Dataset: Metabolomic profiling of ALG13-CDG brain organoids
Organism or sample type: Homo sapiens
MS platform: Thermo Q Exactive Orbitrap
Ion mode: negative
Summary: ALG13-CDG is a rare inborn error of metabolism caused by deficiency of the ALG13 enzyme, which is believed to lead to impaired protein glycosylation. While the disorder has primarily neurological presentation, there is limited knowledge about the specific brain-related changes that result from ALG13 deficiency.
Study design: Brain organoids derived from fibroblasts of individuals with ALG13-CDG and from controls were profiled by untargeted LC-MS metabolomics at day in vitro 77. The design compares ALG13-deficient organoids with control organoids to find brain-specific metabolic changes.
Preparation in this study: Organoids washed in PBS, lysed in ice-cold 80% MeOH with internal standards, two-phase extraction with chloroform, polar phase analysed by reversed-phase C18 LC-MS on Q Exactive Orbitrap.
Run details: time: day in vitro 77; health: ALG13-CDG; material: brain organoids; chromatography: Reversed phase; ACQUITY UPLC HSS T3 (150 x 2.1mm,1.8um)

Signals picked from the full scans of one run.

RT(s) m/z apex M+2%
541 89.024 4.5e8 -
541 125.001 1.9e7 36
542 134.895 9.3e7 -
542 197.808 3.3e7 48
542 136.892 2.9e7 -
542 195.811 2.4e7 1
543 89.024 8.8e8 1
543 136.892 2.6e7 -
544 89.024 1.1e9 1
544 90.028 4.1e7 -
546 89.024 1.1e9 1
547 179.056 5.1e7 1
547 90.028 4.4e7 -
547 89.025 1.1e9 1
547 128.035 2.2e7 -
548 96.970 2.1e7 -
548 89.024 1.2e9 -
550 128.035 7.3e7 -
550 134.895 3.2e7 -
552 89.025 1.1e9 -
553 89.025 7.5e8 -
553 128.035 1.5e8 -
555 201.038 3.3e7 1
555 96.970 4.4e7 -
556 96.970 4.7e7 -
557 96.970 5.8e7 -
557 128.035 2.0e8 1
558 259.022 2.3e7 -
559 89.025 4.0e8 -
559 96.970 6.2e7 -
560 128.035 1.4e8 -
560 116.929 2.7e7 -
564 116.929 2.9e7 -
565 171.007 3.9e8 1
565 343.019 1.8e7 3
568 96.970 6.9e7 -
569 141.017 1.9e7 -
571 116.929 3.6e7 -
572 89.025 1.0e8 -
572 116.929 3.8e7 -
